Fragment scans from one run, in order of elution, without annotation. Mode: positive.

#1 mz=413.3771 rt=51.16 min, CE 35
mz: [173.2091, 301.1431, 371.8421, 395.3540]
intensity: [46, 56, 53, 1000]

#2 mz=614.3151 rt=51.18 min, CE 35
mz: [236.9524, 243.0631, 286.9491, 324.1442, 327.0363, 332.7927, 401.3264, 410.9149, 421.4473, 448.5112, 462.2815, 484.9601, 505.2112, 509.9625, 543.2639, 548.8963, 550.2782, 558.9775, 566.6120, 568.4104, 571.4380, 572.7303, 576.7964, 577.6490, 578.3349, 580.4122, 586.5302, 591.1886, 595.9387, 596.8240, 597.6658]
intensity: [99, 63, 131, 128, 76, 69, 61, 66, 49, 72, 76, 80, 109, 236, 74, 90, 188, 49, 98, 54, 172, 464, 53, 122, 331, 47, 112, 128, 1000, 616, 181]

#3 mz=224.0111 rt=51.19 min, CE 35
mz: [152.0767, 153.0109, 182.9716, 205.1604, 207.1385, 208.1532]
intensity: [88, 106, 1000, 102, 214, 189]

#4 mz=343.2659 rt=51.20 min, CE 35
mz: [325.3665]
intensity: [1000]

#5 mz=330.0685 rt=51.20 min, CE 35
mz: [102.0458, 105.9845, 268.2743, 289.0642, 311.1786, 312.3754]
intensity: [40, 53, 42, 50, 104, 1000]

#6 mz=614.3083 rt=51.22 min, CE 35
mz: [220.9505, 258.9391, 315.6981, 356.1517, 358.6568, 360.3068, 385.2615, 393.1232, 403.8498, 411.2745, 416.1150, 423.1965, 441.7188, 461.9418, 463.2819, 476.1452, 521.0880, 524.1224, 525.4274, 552.4910, 558.9578, 567.9108, 570.2877, 571.3598, 572.8522, 575.8616, 577.7605, 579.6950, 586.7937, 591.9395, 593.9290, 596.2585, 597.2773, 599.1821, 601.3215, 610.0977]
intensity: [116, 165, 119, 137, 109, 94, 164, 63, 170, 71, 99, 91, 179, 89, 97, 92, 94, 117, 117, 74, 178, 72, 331, 138, 303, 112, 210, 293, 76, 261, 96, 1000, 969, 114, 83, 75]

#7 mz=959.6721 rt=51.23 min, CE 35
mz: [632.3675, 725.2717, 861.2073, 864.0657, 905.8664, 913.7854, 923.8653, 940.8162, 941.7894]
intensity: [358, 275, 1000, 312, 176, 703, 937, 349, 419]

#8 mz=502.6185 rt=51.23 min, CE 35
mz: [233.2076, 265.0429, 333.3600, 340.2766, 351.4362, 370.1409, 371.7864, 384.1544, 390.4765, 395.3869, 417.4913, 424.9187, 439.9610, 442.0520, 447.2802, 456.1446, 457.3236, 475.4021, 484.4046, 485.2833]
intensity: [49, 65, 65, 97, 87, 121, 64, 75, 116, 42, 69, 197, 60, 46, 48, 270, 277, 103, 468, 1000]

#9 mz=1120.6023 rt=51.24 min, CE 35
mz: [335.2312, 898.4346, 995.5007, 1102.2412]
intensity: [1000, 907, 713, 925]

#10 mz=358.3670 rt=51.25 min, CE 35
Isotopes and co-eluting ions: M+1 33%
mz: [314.3699, 340.3796]
intensity: [48, 1000]

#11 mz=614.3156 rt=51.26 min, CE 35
mz: [209.9623, 283.1299, 287.1167, 300.8499, 306.9063, 312.2586, 327.2326, 331.2462, 411.2598, 430.3353, 454.1974, 498.7792, 508.3895, 510.2792, 520.9417, 526.1821, 532.0562, 538.0034, 542.1780, 544.9046, 554.3318, 556.1439, 557.6078, 565.3107, 568.0725, 570.1927, 572.8244, 575.9569, 577.6066, 578.3492, 579.1111, 594.5258, 595.4396, 596.3493, 597.2477, 597.9610]
intensity: [130, 60, 177, 95, 94, 71, 61, 61, 289, 130, 135, 82, 53, 118, 97, 118, 60, 75, 155, 163, 103, 147, 159, 73, 217, 85, 283, 225, 159, 106, 139, 487, 59, 1000, 443, 264]

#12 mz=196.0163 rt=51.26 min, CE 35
mz: [137.9850, 138.9569, 151.9788, 154.9035, 177.1029, 178.0727]
intensity: [1000, 178, 67, 818, 99, 143]

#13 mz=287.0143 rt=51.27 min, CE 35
mz: [171.1026, 226.2692, 244.1064, 245.9614, 251.0527, 268.3116, 269.2033, 271.1023]
intensity: [62, 51, 79, 639, 60, 1000, 532, 60]

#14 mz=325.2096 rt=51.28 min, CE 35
mz: [268.1741, 269.2274, 307.3483]
intensity: [767, 1000, 135]

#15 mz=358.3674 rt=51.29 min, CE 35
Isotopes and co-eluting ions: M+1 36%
mz: [340.4027, 341.3918]
intensity: [1000, 80]

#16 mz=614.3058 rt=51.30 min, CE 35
mz: [225.8379, 287.1149, 309.1072, 324.2571, 331.3283, 343.0490, 369.6888, 415.4901, 421.2709, 444.2076, 475.0400, 497.1747, 507.1494, 508.1766, 509.3649, 515.0060, 540.0096, 542.7510, 551.4782, 552.1222, 554.8848, 567.4092, 568.3411, 571.2545, 572.4242, 573.2851, 578.5350, 582.5228, 583.4075, 588.2076, 596.0579, 597.1783, 599.2894]
intensity: [89, 181, 246, 47, 59, 67, 58, 41, 56, 47, 101, 94, 58, 185, 210, 67, 69, 104, 109, 71, 61, 203, 110, 169, 182, 139, 350, 53, 67, 95, 1000, 575, 90]

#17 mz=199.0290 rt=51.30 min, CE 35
mz: [66.9863, 68.9626, 72.0788, 79.0237, 80.9366, 83.0218, 85.9132, 93.0257, 94.9507, 97.0680, 100.0740, 107.1271, 110.9601, 113.9848, 120.9806, 128.1059, 157.9107, 163.1829, 180.1700, 181.1358]
intensity: [42, 81, 59, 57, 121, 185, 59, 122, 133, 196, 71, 98, 138, 85, 113, 69, 1000, 44, 47, 95]

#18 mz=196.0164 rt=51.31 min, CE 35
mz: [81.0377, 88.9900, 124.0145, 133.0864, 135.1346, 138.0668, 139.1227, 151.1754, 152.0158, 153.0983, 154.8903, 163.0243, 177.1653, 178.0855, 179.2219]
intensity: [45, 49, 79, 42, 59, 976, 183, 59, 93, 74, 1000, 79, 73, 171, 45]

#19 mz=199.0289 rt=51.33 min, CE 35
mz: [69.0359, 71.9721, 79.0870, 81.0500, 83.0003, 85.9556, 93.0714, 95.0725, 96.9832, 100.0555, 107.0377, 110.9571, 114.0573, 121.1362, 157.9374, 181.1226]
intensity: [124, 40, 50, 169, 208, 41, 85, 109, 182, 102, 130, 123, 69, 170, 1000, 74]

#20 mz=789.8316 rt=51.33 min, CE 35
mz: [611.9786, 618.9968, 631.5965, 638.3607, 643.5344, 684.9676, 691.1679, 706.2510, 719.8538, 727.1603, 736.1169, 744.2526, 761.2513, 771.8111, 772.4956, 787.4305]
intensity: [776, 305, 61, 113, 330, 469, 561, 356, 211, 389, 296, 107, 87, 1000, 705, 192]

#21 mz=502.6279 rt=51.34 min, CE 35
mz: [202.0594, 218.0943, 285.2608, 295.2256, 382.0074, 390.1177, 414.7409, 422.1561, 427.9034, 433.2291, 438.5329, 443.4147, 458.4917, 461.0175, 475.3748, 484.2224, 485.2725, 486.3630, 494.2089]
intensity: [44, 92, 66, 48, 65, 73, 104, 78, 98, 55, 46, 105, 70, 74, 78, 881, 1000, 107, 101]

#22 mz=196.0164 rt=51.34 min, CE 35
mz: [113.0484, 124.0528, 133.0523, 135.0508, 136.0995, 138.0599, 139.0818, 151.9847, 154.9479, 172.9027, 177.1183, 178.0026, 179.0567, 184.1561]
intensity: [42, 66, 40, 43, 45, 1000, 125, 108, 843, 44, 135, 127, 46, 78]

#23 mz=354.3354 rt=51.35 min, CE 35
mz: [313.0511, 326.3745, 336.3006, 337.4102]
intensity: [58, 1000, 283, 61]

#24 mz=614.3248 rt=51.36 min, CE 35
mz: [227.1775, 265.2059, 283.2968, 299.2538, 329.2573, 331.2164, 344.4216, 355.9830, 357.1097, 368.6570, 373.4096, 374.8754, 376.1573, 384.2877, 425.3644, 447.6802, 464.4719, 479.7277, 501.9063, 509.2589, 537.1882, 550.1574, 553.5287, 559.3432, 567.7599, 569.3801, 572.6445, 574.1439, 578.0093, 579.1774, 586.7614, 595.1662, 596.2738, 597.3936, 609.5595]
intensity: [65, 87, 176, 95, 160, 96, 132, 58, 104, 174, 62, 167, 160, 121, 44, 229, 104, 58, 66, 177, 60, 110, 112, 58, 125, 49, 171, 189, 190, 130, 278, 166, 1000, 485, 46]

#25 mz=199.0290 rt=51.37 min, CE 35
mz: [67.0123, 68.9538, 72.0202, 79.0170, 80.9681, 83.0427, 86.0301, 93.0867, 95.0653, 96.9777, 100.0860, 107.1146, 111.1055, 114.1203, 121.0197, 125.0088, 128.1688, 139.1810, 158.0202, 163.1512, 181.0988]
intensity: [42, 143, 59, 76, 88, 229, 56, 92, 94, 213, 111, 130, 141, 84, 162, 49, 81, 49, 1000, 58, 115]

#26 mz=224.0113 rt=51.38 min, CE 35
mz: [152.0576, 152.9811, 182.9728, 195.0968, 200.8105, 205.0499, 206.0887, 207.0731, 208.0040]
intensity: [74, 81, 1000, 56, 71, 64, 76, 259, 141]

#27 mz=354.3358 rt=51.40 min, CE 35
mz: [326.4030, 336.2642, 337.3505]
intensity: [1000, 312, 82]

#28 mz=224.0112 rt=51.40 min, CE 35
mz: [152.1168, 153.0677, 182.9497, 205.0978, 206.0769, 207.1576, 208.1421]
intensity: [77, 123, 1000, 138, 87, 223, 148]

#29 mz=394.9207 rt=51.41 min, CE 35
mz: [173.0559, 185.1189, 199.1942, 209.0838, 213.1855, 214.9913, 229.2315, 236.0934, 283.2274, 303.3526, 307.9168, 310.2290, 310.8454, 313.2694, 321.3212, 322.8668, 325.4008, 335.3403, 338.9014, 342.0858, 347.9492, 349.2796, 352.3255, 353.2415, 354.0973, 356.2662, 358.2037, 359.3212, 367.7231, 376.4658, 377.4288, 386.8980]
intensity: [88, 45, 57, 50, 61, 65, 76, 51, 91, 75, 43, 41, 40, 92, 99, 47, 71, 62, 108, 46, 56, 55, 98, 109, 87, 73, 44, 164, 76, 796, 1000, 81]

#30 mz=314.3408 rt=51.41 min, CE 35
mz: [272.9576, 296.3547]
intensity: [52, 1000]

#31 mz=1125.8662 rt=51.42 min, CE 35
mz: [1017.2130, 1035.2917, 1039.8138, 1066.2738, 1081.8583, 1098.0758, 1107.1187, 1117.6448]
intensity: [113, 1000, 215, 154, 256, 881, 386, 214]

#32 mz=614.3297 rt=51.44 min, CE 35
mz: [209.2304, 232.8652, 269.2249, 271.8775, 279.1038, 287.1458, 291.2037, 298.0066, 309.3087, 315.0963, 325.1817, 349.2944, 352.8200, 360.3335, 375.1354, 397.0956, 454.3517, 463.3057, 472.2042, 486.3563, 492.7678, 511.4868, 539.0873, 567.8083, 568.8115, 570.4254, 590.4899, 593.0042, 596.2890, 597.1996, 604.1214]
intensity: [87, 106, 167, 115, 129, 193, 59, 51, 175, 54, 167, 101, 237, 93, 120, 75, 56, 182, 90, 95, 132, 68, 244, 43, 86, 143, 55, 161, 1000, 595, 65]

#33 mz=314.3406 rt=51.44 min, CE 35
mz: [273.0769, 296.3662, 297.3315]
intensity: [75, 1000, 51]

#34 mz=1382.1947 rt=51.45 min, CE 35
mz: [1339.7971]
intensity: [1000]

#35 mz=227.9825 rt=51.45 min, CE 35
mz: [186.8723, 210.1361]
intensity: [1000, 48]

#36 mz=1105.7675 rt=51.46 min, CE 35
mz: [1087.7858]
intensity: [1000]

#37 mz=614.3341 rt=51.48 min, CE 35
mz: [199.0828, 256.7338, 304.7242, 308.9981, 323.3702, 332.3701, 335.6753, 403.8533, 459.2444, 463.3162, 487.1437, 493.4454, 494.7056, 501.3342, 526.4072, 531.5203, 550.6637, 553.6669, 568.1185, 569.7470, 571.0371, 572.1607, 572.8668, 593.3991, 595.4781, 596.3746, 597.4263]
intensity: [90, 48, 52, 91, 57, 126, 96, 46, 117, 102, 118, 73, 173, 91, 174, 73, 56, 144, 424, 88, 271, 124, 149, 85, 517, 1000, 353]

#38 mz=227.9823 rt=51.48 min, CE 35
mz: [186.9043, 210.0466]
intensity: [1000, 86]

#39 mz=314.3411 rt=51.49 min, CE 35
mz: [268.3311, 273.0157, 286.3411]
intensity: [52, 190, 1000]

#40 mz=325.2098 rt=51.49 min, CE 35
mz: [212.1996, 268.1296, 269.1561, 306.7322]
intensity: [40, 1000, 841, 46]

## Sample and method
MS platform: LTQ-FT (Thermo Fisher Scientific)
This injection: a blank or control run
Data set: LC-MS analysis of parsley
Repository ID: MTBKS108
